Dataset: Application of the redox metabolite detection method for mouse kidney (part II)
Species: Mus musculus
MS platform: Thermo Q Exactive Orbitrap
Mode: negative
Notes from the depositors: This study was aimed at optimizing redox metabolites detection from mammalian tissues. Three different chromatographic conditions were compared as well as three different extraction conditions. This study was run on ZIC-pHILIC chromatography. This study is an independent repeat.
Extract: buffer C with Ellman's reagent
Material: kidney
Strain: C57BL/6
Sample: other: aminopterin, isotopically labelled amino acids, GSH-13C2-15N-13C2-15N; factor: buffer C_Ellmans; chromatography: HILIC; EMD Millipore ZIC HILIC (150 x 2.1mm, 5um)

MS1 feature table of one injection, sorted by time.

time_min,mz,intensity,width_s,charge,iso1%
19.67,442.865,7.9e4,18,-,-
19.70,96.988,6.4e5,34,-,-
19.70,844.727,4.7e5,34,-,-
19.70,348.388,2.7e5,16,-,-
19.70,401.370,2.7e5,13,-,-
19.70,838.062,2.1e5,22,-,-
19.70,134.986,2.0e5,51,-,-
19.70,368.384,2.0e5,34,-,-
19.70,230.936,1.9e5,21,-,-
19.70,931.194,1.5e5,9,-,-
19.70,441.864,1.2e5,13,-,-
19.70,696.774,1.2e5,28,-,-
19.70,332.901,1.0e5,6,-,-
19.70,838.396,9.5e4,7,-,-
19.70,295.405,9.0e4,9,-,-
19.72,546.824,7.7e5,43,1,11
19.72,738.760,6.4e5,39,-,-
19.72,908.707,3.2e5,33,-,-
19.72,200.957,3.0e5,57,-,-
19.72,102.990,2.2e5,34,-,-
19.72,190.944,1.9e5,33,-,-
19.72,895.707,1.4e5,15,-,-
19.72,208.954,1.1e5,19,-,-
19.72,609.789,1.0e5,4,-,-
19.72,100.002,1.0e5,34,-,-
19.72,898.209,9.7e4,13,-,-
19.72,631.797,9.6e4,4,-,-
19.72,119.050,7.3e4,6,-,-
19.75,950.691,3.8e5,34,-,-
19.75,73.029,2.7e5,307,-,-
19.75,719.265,2.3e5,9,-,-
19.75,860.052,2.3e5,22,-,-
19.75,767.418,2.2e5,21,-,-
19.75,944.025,2.2e5,28,-,-
19.75,295.907,1.7e5,30,-,-
19.75,873.714,9.8e4,7,-,-
19.77,124.972,1.8e5,16,-,-
19.77,368.884,1.7e5,13,-,-
19.77,207.953,1.5e5,30,-,-
19.77,505.834,1.3e5,3,-,-
19.77,246.930,8.4e4,8,-,-
19.80,665.780,8.0e5,37,-,-
19.80,771.747,6.1e5,34,-,-
19.80,101.989,2.5e5,37,-,-
19.80,266.929,2.4e5,29,-,-
19.80,314.900,2.0e5,33,-,-
19.80,864.721,1.3e5,39,-,-
19.80,931.696,1.2e5,9,-,-
19.80,142.982,1.0e5,18,-,-
19.80,311.891,7.6e4,4,-,-
19.82,652.791,1.2e5,42,-,-
19.82,122.972,1.2e5,7,-,-
19.82,178.975,8.2e4,9,-,-
19.87,115.076,6.2e5,160,-,-
19.87,109.041,1.5e5,6,-,-
19.87,664.782,1.2e5,4,-,-
19.87,169.087,7.7e4,7,-,-
19.87,141.056,7.6e4,7,-,-
19.87,140.966,7.2e4,16,-,-
19.90,344.877,1.4e5,4,-,-
19.90,808.063,8.3e4,9,-,-
19.92,938.680,1.3e5,7,-,-
19.92,779.734,1.3e5,10,-,-
19.92,958.678,1.2e5,7,-,-
19.92,885.699,1.1e5,9,-,-
19.92,155.108,8.9e4,39,-,-
19.92,118.927,7.7e4,28,-,-
19.94,693.765,1.8e5,10,1,35
19.95,408.855,6.4e5,10,-,-
19.95,946.669,2.6e5,9,-,-
19.95,620.786,2.5e5,9,-,-
19.95,640.781,2.3e5,9,1,18
19.95,799.730,2.1e5,12,-,-
19.95,746.747,1.8e5,12,-,-
19.95,587.798,1.7e5,7,1,23
19.95,852.714,1.6e5,12,-,-
19.95,726.751,1.5e5,12,-,-
19.95,101.981,1.3e5,24,-,-
19.95,832.715,1.0e5,10,-,-
19.95,417.856,9.4e4,7,-,-
19.95,145.014,8.2e4,21,-,-
19.97,673.769,2.1e5,9,-,-
19.97,355.873,5.2e5,9,-,-
19.97,913.681,1.3e5,6,-,-
19.97,575.789,1.2e5,7,-,-
19.97,409.356,8.2e4,7,-,-
19.99,567.802,1.4e5,10,-,-
19.99,681.756,9.7e4,7,-,-
19.99,595.785,9.2e4,7,1,50
20.00,375.869,3.9e5,9,1,15
20.00,840.705,2.9e5,10,-,-
20.00,734.738,2.0e5,10,-,-
20.00,709.739,1.3e5,6,-,-
20.00,648.769,1.2e5,6,1,30
20.00,636.760,1.2e5,6,1,21
20.00,807.717,1.2e5,6,-,-
20.00,787.721,1.0e5,7,-,-
20.00,795.707,9.5e4,6,-,-
20.02,562.800,2.7e5,10,-,-
20.02,350.870,8.9e5,11,1,4
